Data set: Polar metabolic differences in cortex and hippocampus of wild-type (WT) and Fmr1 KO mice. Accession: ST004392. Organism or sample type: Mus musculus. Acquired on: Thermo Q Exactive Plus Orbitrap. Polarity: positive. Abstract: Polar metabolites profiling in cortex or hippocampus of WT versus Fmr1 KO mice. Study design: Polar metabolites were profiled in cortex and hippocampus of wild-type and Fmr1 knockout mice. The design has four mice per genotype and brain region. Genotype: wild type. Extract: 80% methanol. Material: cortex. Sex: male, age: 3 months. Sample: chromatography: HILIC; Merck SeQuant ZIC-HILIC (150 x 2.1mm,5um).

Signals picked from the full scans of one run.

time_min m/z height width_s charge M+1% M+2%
12.44 147.113 6.1e6 7 - - -
12.59 246.181 5.3e6 23 1 13 -
12.64 147.113 1.5e7 19 1 7 -
12.66 130.086 9.8e6 22 1 6 -
12.66 84.081 4.8e6 22 1 7 -
12.66 322.077 1.1e6 17 1 13 -
12.69 169.095 8.6e5 23 - - -
12.81 123.055 2.3e6 134 - - -
12.93 175.119 1.1e7 6 - - -
13.05 137.071 1.4e6 39 1 10 -
13.22 175.119 4.8e7 20 1 7 -
13.22 113.108 2.5e6 100 - - -
13.24 933.885 7.7e5 9 - - -
13.24 176.116 6.8e5 26 - - -
13.27 158.092 6.8e5 28 - - -
13.39 74.097 4.4e6 166 - - -
13.48 118.086 6.5e6 79 - - -
13.58 118.086 6.1e6 16 - - -
13.58 119.086 7.4e5 297 - - -
13.73 189.135 6.8e5 23 1 8 -
13.80 171.149 3.7e6 363 - - -
13.80 183.078 2.5e6 344 - - -
13.95 118.086 6.4e6 20 - - -
13.95 113.108 2.3e6 20 - - -
14.24 123.055 2.4e6 16 - - -
14.43 119.086 7.7e5 48 - - -
14.60 171.149 3.7e6 18 - - -
14.65 119.086 7.0e5 13 - - -
14.73 88.076 3.8e6 201 - - -
14.78 123.055 2.3e6 15 - - -
14.80 171.149 3.8e6 7 - - -
14.85 74.097 4.5e6 32 - - -
14.99 171.149 3.9e6 23 - - -
15.07 119.086 8.3e5 23 - - -
15.12 123.055 2.4e6 16 - - -
15.19 113.108 2.5e6 64 - - -
15.24 118.086 7.2e6 80 - - -
15.24 74.097 4.6e6 25 - - -
15.24 146.165 1.7e6 196 - - -
15.26 88.076 3.9e6 28 - - -
15.26 113.108 2.6e6 16 - - -
15.36 119.086 8.1e5 18 - - -
15.38 123.055 2.5e6 16 - - -
15.41 74.097 4.2e6 6 - - -
15.58 123.055 2.5e6 7 - - -
15.63 74.097 4.8e6 23 - - -
15.63 88.076 4.2e6 22 - - -
15.63 171.149 4.0e6 29 - - -
15.65 123.055 2.4e6 15 - - -
15.73 88.076 3.8e6 7 - - -
15.85 119.086 9.0e5 18 - - -
15.95 74.097 4.5e6 35 - - -
16.07 123.055 2.6e6 37 - - -
16.07 119.086 8.4e5 12 - - -
16.24 171.149 4.0e6 35 - - -
16.31 119.086 9.1e5 9 - - -
16.38 157.079 2.3e6 22 - - -
16.43 119.086 8.6e5 7 - - -
